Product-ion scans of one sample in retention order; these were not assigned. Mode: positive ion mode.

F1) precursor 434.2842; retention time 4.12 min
mz = [84.0392,119.0392,120.0459,131.0186,156.0507,160.0835,216.9278,234.9404,250.1983,268.2119,292.9757,352.2497,370.2635,371.2688,388.2730,389.2791,416.2743,417.2764,434.2787]
ab = [3,19,15,4,3,4,6,4,8,4,3,3,56,24,100,31,13,4,24]

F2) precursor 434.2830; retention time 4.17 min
mz = [81.0262,98.9380,105.0330,110.0339,119.0376,120.0467,156.0564,176.0814,234.9334,252.9510,268.2133,370.2630,371.2647,388.2747,389.2745,416.2716,434.2834]
ab = [5,6,8,5,22,10,5,9,5,13,9,58,12,100,20,7,9]

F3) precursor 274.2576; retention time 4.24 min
mz = [70.0226,88.0358,91.0149,98.9365,106.0511,117.0345,218.0859,233.1134,235.1521,256.2437,274.2580]
ab = [9,8,4,5,7,6,6,5,4,27,100]

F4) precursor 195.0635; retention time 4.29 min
mz = [69.0006,70.0201,72.0375,81.0036,83.0193,98.0220,109.0037,110.0352,111.0193,111.0384,123.0089,124.0117,124.0786,132.9258,138.0347,139.0375,150.9381,154.0416,195.0636]
ab = [2,2,1,2,9,4,4,25,2,1,19,1,2,1,100,6,2,3,26]

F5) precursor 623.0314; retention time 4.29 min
mz = [269.9204,287.9315,289.9280,290.9113,291.9231,331.9405,333.9366,351.9485,353.9456,373.9525,393.9621,395.9574,413.9676,415.9651,455.9815,457.9790,475.9877,477.9837,540.0028,541.0064,558.0140,623.0314]
ab = [4,5,6,5,4,11,4,9,5,4,22,4,13,13,21,6,21,36,97,10,31,100]

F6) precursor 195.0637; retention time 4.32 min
mz = [70.0207,81.0035,83.0185,97.0014,98.0212,109.0037,110.0351,111.0203,111.0377,123.0088,124.0782,132.9256,138.0347,139.0368,150.9386,154.0461,195.0634]
ab = [2,2,8,1,3,5,29,2,2,20,2,2,100,6,2,3,22]

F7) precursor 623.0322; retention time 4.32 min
mz = [269.9194,287.9319,289.9275,291.9243,311.9357,329.9444,331.9411,333.9382,351.9495,353.9447,373.9540,393.9617,413.9695,415.9660,455.9806,457.9772,475.9879,477.9842,540.0030,541.0054,558.0144,623.0311]
ab = [6,4,7,4,4,6,12,4,8,5,5,24,16,15,22,7,24,39,100,11,33,93]

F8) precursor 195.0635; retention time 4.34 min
mz = [69.0002,70.0206,81.0026,83.0191,98.0221,109.0037,110.0351,111.0192,123.0091,124.0802,132.9260,138.0346,139.0371,150.9383,154.0446,195.0632]
ab = [3,3,2,8,2,4,27,3,19,1,1,100,7,1,2,23]

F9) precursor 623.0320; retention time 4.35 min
mz = [269.9194,287.9320,289.9294,290.9113,291.9240,331.9415,351.9500,353.9443,373.9543,393.9621,395.9578,413.9690,415.9648,455.9817,457.9765,475.9895,477.9847,478.9801,540.0040,541.0078,558.0148,623.0316]
ab = [5,5,7,5,5,12,9,5,5,22,5,14,12,19,7,25,41,5,100,10,34,97]

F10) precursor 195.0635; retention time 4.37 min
mz = [69.0016,70.0205,72.0378,81.0026,83.0191,98.0216,109.0038,110.0352,111.0203,111.0385,123.0088,124.0112,124.0788,132.9282,138.0347,139.0371,150.9398,153.0360,154.0436,195.0636]
ab = [2,3,2,1,6,2,4,26,1,1,20,1,1,1,100,5,1,2,2,22]

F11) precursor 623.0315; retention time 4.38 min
mz = [269.9209,287.9324,289.9274,291.9246,329.9458,331.9413,333.9380,351.9500,353.9446,393.9626,395.9574,413.9695,415.9643,455.9818,457.9766,475.9889,477.9846,478.9859,540.0035,541.0063,558.0152,623.0312]
ab = [5,5,7,5,4,11,5,7,5,23,4,12,14,20,6,23,39,4,100,9,32,93]

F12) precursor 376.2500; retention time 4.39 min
mz = [98.9378,126.0216,130.9681,148.9823,166.9960,208.1208,209.1056,210.0907,216.9268,218.1079,219.0913,256.9411,274.9594,275.1574,292.1868,292.9685,293.1711,294.1774,302.1712,303.1798,358.2358,376.2498]
ab = [1,2,5,2,1,1,11,2,2,4,2,1,2,5,15,2,13,2,23,2,2,100]

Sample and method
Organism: Paenibacillus
MS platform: impact HD
Preparation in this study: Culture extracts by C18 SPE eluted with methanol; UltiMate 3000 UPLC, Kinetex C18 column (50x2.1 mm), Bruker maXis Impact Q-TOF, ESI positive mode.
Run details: medium: BHI; time: 96 h; material: bacterial culture extract
Project: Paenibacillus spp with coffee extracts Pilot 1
